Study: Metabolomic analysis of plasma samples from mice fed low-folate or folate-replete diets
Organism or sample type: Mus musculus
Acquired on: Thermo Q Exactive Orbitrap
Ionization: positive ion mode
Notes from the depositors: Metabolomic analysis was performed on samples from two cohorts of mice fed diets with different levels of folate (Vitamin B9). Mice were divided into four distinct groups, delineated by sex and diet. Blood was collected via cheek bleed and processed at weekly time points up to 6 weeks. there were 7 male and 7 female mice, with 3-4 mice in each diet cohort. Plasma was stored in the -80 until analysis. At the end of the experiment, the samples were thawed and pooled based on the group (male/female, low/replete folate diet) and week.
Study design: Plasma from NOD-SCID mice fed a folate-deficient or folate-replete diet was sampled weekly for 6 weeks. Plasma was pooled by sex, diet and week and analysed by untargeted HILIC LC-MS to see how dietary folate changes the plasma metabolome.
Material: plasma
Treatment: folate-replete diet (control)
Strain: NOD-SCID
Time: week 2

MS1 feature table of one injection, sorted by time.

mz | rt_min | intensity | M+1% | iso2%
244.119 | 2.95 | 8.2e4 | - | -
251.103 | 2.97 | 5.8e5 | - | -
402.212 | 2.97 | 5.8e5 | - | -
249.185 | 2.97 | 1.4e5 | - | -
243.134 | 2.97 | 1.2e5 | - | -
174.058 | 2.97 | 9.5e4 | - | -
105.033 | 2.99 | 4.5e5 | - | -
202.258 | 2.99 | 2.3e5 | - | -
181.061 | 2.99 | 2.1e5 | - | -
225.069 | 2.99 | 1.5e5 | - | -
146.060 | 2.99 | 1.5e5 | - | -
829.554 | 2.99 | 1.3e5 | - | -
185.117 | 2.99 | 1.3e5 | - | -
212.091 | 3.01 | 7.3e5 | - | -
235.119 | 3.01 | 7.1e5 | 12 | -
127.050 | 3.01 | 5.3e5 | - | -
118.065 | 3.01 | 3.5e5 | - | -
264.123 | 3.01 | 1.8e5 | - | -
398.194 | 3.01 | 1.2e5 | - | -
109.076 | 3.01 | 1.1e5 | - | -
89.729 | 3.01 | 1.0e5 | - | -
797.587 | 3.01 | 8.8e4 | - | -
154.098 | 3.01 | 7.9e4 | - | -
85.076 | 3.03 | 1.0e6 | - | -
144.066 | 3.03 | 7.6e5 | - | -
192.069 | 3.03 | 6.0e5 | - | -
257.149 | 3.03 | 3.8e5 | - | -
124.052 | 3.03 | 2.3e5 | - | -
277.118 | 3.03 | 1.4e5 | - | -
80.049 | 3.03 | 1.4e5 | - | -
888.570 | 3.03 | 1.2e5 | - | -
125.082 | 3.03 | 1.2e5 | - | -
128.082 | 3.03 | 1.1e5 | - | -
164.082 | 3.03 | 8.3e4 | - | -
141.091 | 3.03 | 8.0e4 | - | -
157.170 | 3.05 | 3.0e5 | - | -
159.113 | 3.05 | 9.9e4 | - | -
157.097 | 3.05 | 8.5e4 | - | -
865.580 | 3.05 | 8.1e4 | - | -
280.154 | 3.07 | 9.3e5 | 18 | -
177.066 | 3.07 | 4.5e5 | - | -
180.066 | 3.07 | 4.4e5 | - | -
150.058 | 3.07 | 4.3e5 | - | -
225.110 | 3.07 | 1.8e5 | - | -
175.048 | 3.07 | 1.6e5 | - | -
275.106 | 3.07 | 9.9e4 | - | -
251.047 | 3.07 | 9.9e4 | - | -
116.016 | 3.07 | 8.0e4 | - | -
86.060 | 3.09 | 5.9e5 | - | -
212.087 | 3.09 | 4.0e5 | - | -
212.104 | 3.09 | 3.3e5 | - | -
167.107 | 3.09 | 3.1e5 | - | -
220.108 | 3.09 | 1.3e5 | - | -
155.070 | 3.09 | 1.3e5 | - | -
128.953 | 3.09 | 1.1e5 | - | -
215.103 | 3.09 | 9.7e4 | - | -
344.127 | 3.09 | 9.0e4 | - | -
162.055 | 3.09 | 8.8e4 | - | -
897.772 | 3.09 | 7.7e4 | - | -
828.416 | 3.11 | 5.4e5 | - | -
835.076 | 3.11 | 1.2e5 | - | -
213.160 | 3.11 | 9.5e4 | - | -
189.074 | 3.11 | 7.9e4 | - | -
267.134 | 3.11 | 7.7e4 | - | -
369.351 | 3.13 | 7.8e5 | - | -
229.097 | 3.13 | 3.5e5 | - | -
239.175 | 3.13 | 2.9e5 | - | -
288.191 | 3.13 | 2.2e5 | - | -
200.084 | 3.13 | 1.9e5 | - | -
270.155 | 3.13 | 1.2e5 | - | -
138.055 | 3.13 | 1.2e5 | - | -
149.096 | 3.13 | 1.2e5 | - | -
152.107 | 3.13 | 1.2e5 | - | -
775.601 | 3.13 | 1.1e5 | - | -
122.060 | 3.13 | 9.8e4 | - | -
201.102 | 3.15 | 6.6e5 | - | -
233.113 | 3.15 | 2.4e5 | - | -
269.090 | 3.15 | 1.4e5 | - | -
97.040 | 3.15 | 1.4e5 | - | -
834.426 | 3.15 | 1.2e5 | - | -
89.729 | 3.15 | 9.5e4 | - | -
96.044 | 3.15 | 9.0e4 | - | -
188.071 | 3.17 | 5.4e5 | - | -
159.092 | 3.17 | 3.7e5 | - | -
140.034 | 3.17 | 2.4e5 | - | -
179.104 | 3.17 | 2.0e5 | - | -
100.112 | 3.17 | 1.1e5 | - | -
203.110 | 3.17 | 9.9e4 | - | -
151.087 | 3.17 | 9.7e4 | - | -
831.570 | 3.17 | 7.9e4 | - | -
257.165 | 3.17 | 7.6e4 | - | -
192.087 | 3.19 | 5.0e5 | - | -
205.097 | 3.19 | 3.1e5 | - | -
202.050 | 3.19 | 2.1e5 | - | -
250.093 | 3.19 | 9.5e4 | - | -
391.960 | 3.19 | 8.9e4 | - | -
166.123 | 3.19 | 7.7e4 | - | -
104.071 | 3.21 | 6.1e5 | - | -
223.118 | 3.21 | 2.1e5 | - | -
125.096 | 3.21 | 2.0e5 | - | -
126.055 | 3.21 | 1.8e5 | - | -
209.129 | 3.21 | 1.5e5 | - | -
220.137 | 3.21 | 9.7e4 | - | -
210.899 | 3.21 | 9.0e4 | - | -
331.002 | 3.21 | 8.4e4 | - | -
197.092 | 3.21 | 8.2e4 | - | -
154.086 | 3.23 | 8.0e5 | 9 | -
441.224 | 3.23 | 1.6e5 | - | -
135.081 | 3.23 | 1.2e5 | - | -
824.555 | 3.23 | 8.2e4 | - | -
272.186 | 3.25 | 1.6e5 | - | -
112.076 | 3.25 | 1.2e5 | - | -
225.123 | 3.25 | 1.1e5 | - | -
89.729 | 3.25 | 9.0e4 | - | -
98.984 | 3.25 | 7.9e4 | - | -
237.911 | 3.27 | 2.8e5 | - | -
829.084 | 3.27 | 1.5e5 | - | -
324.845 | 3.27 | 1.2e5 | - | -
856.579 | 3.27 | 1.2e5 | - | -
322.847 | 3.27 | 1.1e5 | - | -
212.897 | 3.27 | 7.7e4 | - | -
610.540 | 3.27 | 7.6e4 | - | -
140.071 | 3.27 | 7.5e4 | - | -
270.315 | 3.29 | 9.1e5 | - | -
142.123 | 3.29 | 5.7e5 | - | -
228.232 | 3.29 | 3.7e5 | - | -
124.112 | 3.29 | 3.2e5 | - | -
212.105 | 3.29 | 3.1e5 | - | -
171.121 | 3.29 | 1.8e5 | - | -
153.055 | 3.29 | 1.4e5 | - | -
92.732 | 3.29 | 1.2e5 | - | -
210.112 | 3.29 | 1.1e5 | - | -
190.086 | 3.29 | 1.0e5 | - | -
768.552 | 3.29 | 9.2e4 | - | -
87.623 | 3.29 | 9.1e4 | - | -
114.066 | 3.29 | 8.3e4 | - | -
212.077 | 3.29 | 7.7e4 | - | -
188.128 | 3.31 | 4.1e5 | - | -
153.091 | 3.31 | 2.2e5 | - | -
272.150 | 3.31 | 1.8e5 | - | -
244.154 | 3.31 | 1.7e5 | - | -
445.165 | 3.31 | 1.1e5 | - | -
746.604 | 3.31 | 1.1e5 | - | -
287.160 | 3.31 | 9.0e4 | - | -
87.287 | 3.31 | 8.7e4 | - | -
214.107 | 3.31 | 8.0e4 | - | -
95.060 | 3.33 | 9.6e5 | 6 | -
253.128 | 3.33 | 2.8e5 | - | -
140.082 | 3.33 | 2.1e5 | - | -
184.170 | 3.33 | 1.9e5 | - | -
232.118 | 3.33 | 9.6e4 | - | -
253.118 | 3.33 | 7.9e4 | - | -
84.508 | 3.37 | 3.5e5 | - | -
137.071 | 3.37 | 9.3e4 | - | -
714.617 | 3.37 | 8.2e4 | - | -
128.071 | 3.39 | 9.7e5 | - | -
149.071 | 3.39 | 1.6e5 | - | -
839.632 | 3.39 | 8.3e4 | - | -
115.095 | 3.39 | 8.1e4 | - | -
171.077 | 3.39 | 8.0e4 | - | -
84.620 | 3.41 | 1.5e5 | - | -
212.177 | 3.41 | 1.5e5 | - | -
167.101 | 3.41 | 7.6e4 | - | -
199.108 | 3.43 | 2.3e5 | - | -
242.223 | 3.43 | 1.5e5 | - | -
166.063 | 3.43 | 1.4e5 | - | -
901.803 | 3.43 | 1.3e5 | - | -
888.570 | 3.43 | 8.3e4 | - | -
204.066 | 3.43 | 8.1e4 | - | -
244.118 | 3.43 | 7.7e4 | - | -
88.076 | 3.45 | 9.2e5 | - | -
167.082 | 3.45 | 3.4e5 | - | -
160.133 | 3.45 | 2.8e5 | - | -
188.092 | 3.45 | 2.0e5 | - | -
136.076 | 3.45 | 9.6e4 | - | -
289.248 | 3.45 | 9.4e4 | - | -
148.060 | 3.45 | 8.6e4 | - | -
87.287 | 3.45 | 7.6e4 | - | -
187.126 | 3.47 | 4.9e5 | - | -
190.071 | 3.47 | 1.9e5 | - | -
212.013 | 3.47 | 1.7e5 | - | -
273.145 | 3.47 | 1.3e5 | - | -
834.427 | 3.47 | 9.7e4 | - | -
248.029 | 3.47 | 7.6e4 | - | -
85.076 | 3.49 | 9.9e5 | - | -
195.077 | 3.49 | 4.8e5 | 19 | -
216.134 | 3.49 | 3.7e5 | - | -
98.071 | 3.49 | 3.1e5 | - | -
137.082 | 3.49 | 1.0e5 | - | -
211.108 | 3.49 | 9.9e4 | - | -
129.074 | 3.49 | 8.2e4 | - | -
775.602 | 3.49 | 8.1e4 | - | -
70.065 | 3.49 | 7.8e4 | - | -
80.049 | 3.49 | 7.7e4 | - | -
848.767 | 3.49 | 7.6e4 | - | -
127.039 | 3.51 | 5.9e5 | - | -
211.144 | 3.51 | 3.1e5 | - | -
271.319 | 3.51 | 1.9e5 | - | -
229.118 | 3.51 | 1.6e5 | - | -
155.064 | 3.51 | 1.4e5 | - | -
